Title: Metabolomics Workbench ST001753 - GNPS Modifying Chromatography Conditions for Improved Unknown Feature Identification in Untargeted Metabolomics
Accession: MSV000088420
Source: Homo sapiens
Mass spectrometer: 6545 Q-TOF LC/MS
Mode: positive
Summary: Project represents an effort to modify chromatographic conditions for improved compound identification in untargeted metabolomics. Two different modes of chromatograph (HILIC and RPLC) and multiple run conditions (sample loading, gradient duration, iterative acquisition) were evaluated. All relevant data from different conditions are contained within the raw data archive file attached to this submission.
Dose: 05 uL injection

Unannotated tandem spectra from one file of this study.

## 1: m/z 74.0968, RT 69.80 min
44.0502 = 21;
45.0575 = 9;
46.0655 = 100;
49.9887 = 4;
56.9343 = 3;
74.0971 = 24

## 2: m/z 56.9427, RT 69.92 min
54.9368 = 5;
56.9419 = 100

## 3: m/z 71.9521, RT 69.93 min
40.0179 = 1;
42.0335 = 3;
42.0421 = 3;
44.0504 = 67;
55.0546 = 4;
55.9354 = 14;
55.9575 = 6;
71.9520 = 100

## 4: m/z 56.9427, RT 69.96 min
41.0393 = 10;
56.9415 = 100

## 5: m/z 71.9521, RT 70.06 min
41.0382 = 3;
44.0499 = 56;
55.9351 = 22;
55.9569 = 15;
56.0497 = 3;
71.9520 = 100

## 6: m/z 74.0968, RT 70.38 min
41.9569 = 3;
42.0338 = 4;
44.0498 = 18;
46.0287 = 3;
46.0655 = 100;
56.9353 = 3;
74.0970 = 17

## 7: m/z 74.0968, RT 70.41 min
43.0177 = 4;
44.0499 = 27;
45.0579 = 8;
46.0657 = 100;
57.9342 = 4;
74.0965 = 38

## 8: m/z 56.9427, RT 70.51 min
41.0386 = 14;
56.9418 = 100

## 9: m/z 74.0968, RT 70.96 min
42.0337 = 4;
44.0503 = 34;
45.0570 = 6;
46.0298 = 5;
46.0658 = 100;
56.9359 = 2;
57.9353 = 2;
74.0975 = 11

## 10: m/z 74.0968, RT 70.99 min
44.0505 = 44;
46.0659 = 100;
74.0963 = 26

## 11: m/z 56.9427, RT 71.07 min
55.9349 = 100;
56.0500 = 22;
56.9420 = 26;
56.9647 = 7;
57.0527 = 1

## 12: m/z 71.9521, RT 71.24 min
40.2132 = 1;
42.0334 = 6;
44.0502 = 38;
44.0728 = 1;
55.9338 = 7;
55.9575 = 2;
56.0483 = 3;
71.9519 = 100

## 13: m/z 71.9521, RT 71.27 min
44.0502 = 100;
44.9905 = 5;
55.9350 = 8;
55.9568 = 12;
56.0489 = 4;
57.0566 = 6;
71.9517 = 82

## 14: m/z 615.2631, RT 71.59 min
104.1067 = 18;
235.0034 = 11;
247.9528 = 7;
277.0153 = 7;
278.9956 = 36;
293.9566 = 7;
307.0264 = 100;
308.0274 = 7;
322.0127 = 6;
330.1631 = 8;
353.0325 = 48;
454.1559 = 5;
513.2297 = 35;
514.2358 = 5;
542.2359 = 5;
559.2369 = 17;
569.2521 = 23;
615.2596 = 93

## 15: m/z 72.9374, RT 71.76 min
41.0137 = 3;
43.0348 = 3;
43.0541 = 3;
44.0500 = 23;
55.9344 = 100;
72.9371 = 97

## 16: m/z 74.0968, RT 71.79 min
42.0353 = 5;
44.0501 = 56;
45.0575 = 5;
46.0661 = 100;
49.9879 = 2;
56.9356 = 9;
57.9334 = 3;
74.0965 = 38

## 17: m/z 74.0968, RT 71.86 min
41.9591 = 4;
42.0352 = 3;
44.0501 = 53;
45.0571 = 5;
46.0656 = 100;
49.9875 = 6;
74.0969 = 23

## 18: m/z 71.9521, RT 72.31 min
42.0333 = 12;
44.0499 = 86;
55.9338 = 5;
55.9573 = 7;
56.0489 = 2;
57.0575 = 2;
71.9519 = 100

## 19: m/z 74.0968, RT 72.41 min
44.0500 = 35;
45.0576 = 5;
46.0298 = 10;
46.0656 = 100;
56.9335 = 2;
74.0966 = 22

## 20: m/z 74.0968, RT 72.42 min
42.0339 = 4;
44.0505 = 24;
45.0577 = 7;
46.0653 = 100;
74.0961 = 15

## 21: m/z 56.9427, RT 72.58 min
55.9347 = 100;
56.0387 = 3;
56.0504 = 19;
56.9416 = 26;
56.9651 = 7;
57.0524 = 2;
57.0739 = 1

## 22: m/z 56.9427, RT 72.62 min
55.9347 = 100;
56.0495 = 25;
56.9410 = 24;
56.9652 = 20;
57.0531 = 5

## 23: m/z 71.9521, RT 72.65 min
42.0340 = 10;
44.0500 = 95;
55.9338 = 2;
55.9565 = 16;
57.0580 = 8;
71.9517 = 100

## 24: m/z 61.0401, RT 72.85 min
44.0135 = 100;
61.0397 = 4

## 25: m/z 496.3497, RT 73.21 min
60.0814 = 2;
86.0966 = 8;
104.1082 = 96;
184.0752 = 100;
185.0768 = 2;
258.1104 = 2;
313.2740 = 3;
478.3302 = 17

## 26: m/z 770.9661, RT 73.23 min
86.0963 = 2;
104.1072 = 90;
105.1100 = 5;
184.0736 = 17;
478.3293 = 8;
496.3395 = 100;
497.3430 = 22;
498.3449 = 3;
550.2585 = 5;
653.3568 = 13;
654.3615 = 4;
673.2430 = 2;
770.9644 = 3

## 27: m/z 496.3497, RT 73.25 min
60.0814 = 2;
86.0966 = 8;
104.1082 = 95;
184.0751 = 100;
185.0769 = 2;
258.1103 = 2;
313.2738 = 3;
478.3298 = 16

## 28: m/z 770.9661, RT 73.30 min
86.0965 = 3;
104.1072 = 100;
105.1106 = 5;
184.0737 = 16;
478.3275 = 8;
479.3287 = 3;
496.3397 = 98;
497.3428 = 20;
550.2599 = 4;
653.3573 = 12;
654.3613 = 3;
770.9659 = 3

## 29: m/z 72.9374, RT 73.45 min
44.0503 = 15;
55.9349 = 71;
72.9372 = 100

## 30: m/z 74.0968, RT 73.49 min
44.0500 = 12;
45.0556 = 4;
46.0656 = 100;
74.0961 = 11

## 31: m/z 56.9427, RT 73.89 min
55.9347 = 100;
56.0500 = 14;
56.9416 = 33;
56.9637 = 3;
57.0537 = 5

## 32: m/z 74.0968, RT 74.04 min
44.0504 = 32;
45.0569 = 2;
46.0660 = 100;
56.9334 = 2;
57.0333 = 3;
57.9356 = 9;
74.0965 = 23

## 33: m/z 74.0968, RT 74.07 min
41.9566 = 2;
44.0501 = 37;
45.0570 = 4;
46.0291 = 4;
46.0657 = 100;
74.0967 = 25

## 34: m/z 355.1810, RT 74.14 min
97.9812 = 7;
109.9806 = 8;
113.9754 = 21;
123.9975 = 10;
126.0125 = 10;
127.9916 = 13;
140.0274 = 10;
141.9711 = 88;
142.0058 = 11;
155.9868 = 72;
170.0023 = 100;
184.0178 = 60;
198.0340 = 43;
212.0490 = 30;
226.0648 = 24;
239.0705 = 9;
240.0811 = 23;
253.0880 = 31

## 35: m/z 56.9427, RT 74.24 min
41.0257 = 2;
56.9427 = 100

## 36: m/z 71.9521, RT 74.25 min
41.0385 = 7;
42.0347 = 3;
44.0501 = 95;
44.0749 = 4;
55.9333 = 9;
55.9562 = 6;
71.9518 = 100

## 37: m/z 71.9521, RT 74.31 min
42.0348 = 3;
44.0498 = 57;
55.0536 = 3;
55.9348 = 13;
55.9574 = 15;
57.0585 = 6;
57.9333 = 2;
71.9520 = 100

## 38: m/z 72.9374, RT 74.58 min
44.0492 = 5;
44.9923 = 4;
45.0326 = 12;
55.9345 = 76;
72.9372 = 100

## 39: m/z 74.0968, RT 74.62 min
44.0500 = 68;
45.0572 = 6;
46.0655 = 100;
56.9352 = 10;
57.9343 = 10;
57.9534 = 5;
74.0965 = 37

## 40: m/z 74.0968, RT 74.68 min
42.0335 = 4;
44.0500 = 21;
45.0581 = 7;
46.0654 = 100;
56.0505 = 5;
56.9341 = 5;
57.9343 = 5;
74.0966 = 15

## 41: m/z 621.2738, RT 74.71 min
59.0731 = 14;
86.0971 = 23;
104.1066 = 70;
184.0730 = 20;
282.9908 = 28;
297.0026 = 9;
311.0208 = 6;
339.0145 = 6;
357.0260 = 23;
441.2351 = 7;
485.2786 = 41;
517.2185 = 13;
519.2399 = 20;
520.2469 = 12;
562.1954 = 5;
575.2734 = 27;
576.2726 = 43;
621.2712 = 100

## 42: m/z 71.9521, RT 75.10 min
40.1102 = 3;
42.0338 = 6;
44.0500 = 83;
55.9350 = 26;
55.9552 = 2;
57.0558 = 4;
71.9520 = 100

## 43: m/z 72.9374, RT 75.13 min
44.9918 = 9;
45.0343 = 13;
55.9349 = 90;
72.9369 = 100

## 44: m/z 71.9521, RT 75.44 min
42.0331 = 9;
44.0500 = 100;
44.9911 = 4;
55.9343 = 9;
55.9571 = 13;
71.9518 = 84

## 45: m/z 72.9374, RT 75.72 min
41.0400 = 3;
43.0174 = 6;
43.9831 = 2;
44.0135 = 3;
44.0507 = 13;
45.0469 = 6;
55.9347 = 76;
57.0345 = 4;
72.9374 = 100

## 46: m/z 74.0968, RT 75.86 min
42.0335 = 3;
43.0187 = 4;
44.0499 = 28;
45.0334 = 3;
45.0572 = 5;
46.0658 = 100;
74.0963 = 25

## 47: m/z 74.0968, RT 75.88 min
42.0346 = 10;
44.0498 = 50;
45.0586 = 8;
46.0656 = 100;
74.0969 = 19

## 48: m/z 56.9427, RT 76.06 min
41.0385 = 10;
56.9426 = 100

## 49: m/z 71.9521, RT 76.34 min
42.0343 = 15;
44.0502 = 100;
55.0543 = 4;
55.9346 = 6;
56.0504 = 7;
71.9522 = 75

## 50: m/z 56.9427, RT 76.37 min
55.9347 = 100;
56.0495 = 8;
56.9404 = 16;
56.9653 = 21;
57.0533 = 5;
57.0747 = 1

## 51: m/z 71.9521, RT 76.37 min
42.0335 = 5;
44.0501 = 100;
55.9345 = 17;
55.9562 = 6;
70.0663 = 3;
71.9516 = 55

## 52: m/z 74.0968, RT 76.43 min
42.0352 = 4;
44.0499 = 33;
46.0373 = 5;
46.0657 = 100;
56.9353 = 3;
58.0644 = 3;
59.0345 = 3;
59.0717 = 3;
74.0965 = 16

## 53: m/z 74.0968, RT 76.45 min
44.0505 = 25;
46.0292 = 3;
46.0364 = 3;
46.0657 = 100;
55.9344 = 3;
56.9349 = 5;
74.0967 = 16

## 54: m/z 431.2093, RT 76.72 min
71.0862 = 9;
100.1117 = 10;
119.0848 = 7;
128.9626 = 6;
135.0795 = 4;
144.9583 = 4;
146.9743 = 22;
148.9893 = 5;
174.9671 = 7;
191.9715 = 6;
192.9792 = 78;
309.1508 = 7;
311.1664 = 100;
312.1707 = 9;
313.2737 = 75;
314.2775 = 5;
367.1906 = 6;
385.2036 = 8

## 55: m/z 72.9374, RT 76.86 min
41.0375 = 3;
42.9992 = 4;
43.9843 = 2;
45.0135 = 3;
45.0344 = 16;
55.9349 = 91;
72.9369 = 100

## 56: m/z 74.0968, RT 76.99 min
41.0386 = 4;
42.0342 = 9;
44.0501 = 44;
45.0576 = 4;
46.0658 = 100;
56.9351 = 7;
74.0965 = 22

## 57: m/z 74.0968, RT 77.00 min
42.0336 = 3;
44.0503 = 56;
46.0656 = 100;
56.9351 = 5;
74.0964 = 21

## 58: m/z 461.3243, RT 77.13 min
57.0713 = 8;
95.0828 = 7;
152.1480 = 6;
161.1310 = 6;
183.0963 = 7;
209.1173 = 7;
232.9805 = 7;
237.1452 = 10;
239.1609 = 72;
245.1502 = 100;
265.1770 = 6;
275.1463 = 6;
275.1978 = 6;
292.2305 = 8;
293.2064 = 12;
310.2372 = 5;
426.2802 = 12;
461.3182 = 33

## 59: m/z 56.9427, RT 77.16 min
54.9383 = 22;
56.9421 = 100

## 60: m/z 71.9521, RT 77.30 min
43.9527 = 4;
44.0501 = 100;
48.5879 = 3;
55.9347 = 3;
55.9569 = 11;
56.0503 = 7;
71.9520 = 72

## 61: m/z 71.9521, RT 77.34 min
42.0340 = 5;
43.0423 = 2;
44.0502 = 100;
44.9967 = 4;
55.0543 = 3;
55.9342 = 5;
55.9579 = 14;
56.0498 = 7;
57.0580 = 3;
71.9517 = 55

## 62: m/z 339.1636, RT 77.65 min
126.9851 = 11;
141.0010 = 15;
153.0010 = 18;
155.0156 = 19;
158.9748 = 45;
167.0164 = 24;
169.0312 = 26;
172.9908 = 100;
181.0322 = 15;
183.0478 = 14;
184.9911 = 14;
187.0065 = 46;
199.0053 = 13;
201.0219 = 23;
213.0209 = 12;
225.0224 = 11;
227.0370 = 31;
241.0526 = 20

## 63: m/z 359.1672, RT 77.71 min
134.9894 = 15;
146.9883 = 17;
149.0049 = 13;
150.9831 = 10;
161.0058 = 12;
163.0205 = 10;
180.9950 = 9;
182.0012 = 9;
183.0095 = 11;
191.0149 = 27;
203.0510 = 14;
209.0265 = 16;
213.0353 = 9;
227.0540 = 12;
241.0685 = 8;
319.1908 = 9;
357.1498 = 23;
359.1666 = 100

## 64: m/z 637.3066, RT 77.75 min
57.0702 = 2;
337.0230 = 4;
393.0863 = 4;
525.1790 = 13;
581.2424 = 100;
582.2457 = 11;
637.3053 = 100

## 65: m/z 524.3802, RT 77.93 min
86.0965 = 6;
104.1076 = 98;
184.0742 = 100;
258.1099 = 2;
341.3048 = 2;
506.3612 = 17;
524.3727 = 93

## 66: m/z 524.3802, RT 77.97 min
86.0967 = 6;
104.1077 = 97;
184.0743 = 100;
258.1103 = 2;
341.3051 = 2;
506.3612 = 17;
524.3727 = 92

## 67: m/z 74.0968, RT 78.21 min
42.0353 = 11;
44.0503 = 39;
45.0579 = 5;
46.0654 = 100;
55.9349 = 2;
56.9344 = 3;
57.9339 = 2;
74.0964 = 34

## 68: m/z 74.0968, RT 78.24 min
41.9572 = 2;
44.0502 = 23;
46.0656 = 100;
56.9350 = 2;
74.0964 = 13

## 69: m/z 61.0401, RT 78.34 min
44.0134 = 100;
45.0527 = 7;
61.0398 = 9

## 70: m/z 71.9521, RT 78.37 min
42.0328 = 4;
43.0422 = 3;
44.0501 = 100;
55.9339 = 7;
55.9575 = 9;
56.0493 = 5;
71.9520 = 65

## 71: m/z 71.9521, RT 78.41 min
42.0344 = 10;
44.0497 = 40;
55.9349 = 13;
55.9557 = 2;
57.0558 = 4;
57.1718 = 1;
71.9520 = 100

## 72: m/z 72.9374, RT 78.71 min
41.0386 = 9;
43.0541 = 4;
44.0502 = 20;
45.0336 = 7;
45.0544 = 6;
55.9347 = 85;
56.4402 = 2;
72.9371 = 100

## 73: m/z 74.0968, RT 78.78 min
42.0344 = 3;
44.0500 = 30;
45.0577 = 6;
46.0658 = 100;
74.0969 = 27

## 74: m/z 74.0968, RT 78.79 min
42.0343 = 4;
43.0185 = 2;
44.0500 = 34;
46.0293 = 3;
46.0653 = 100;
74.0962 = 28
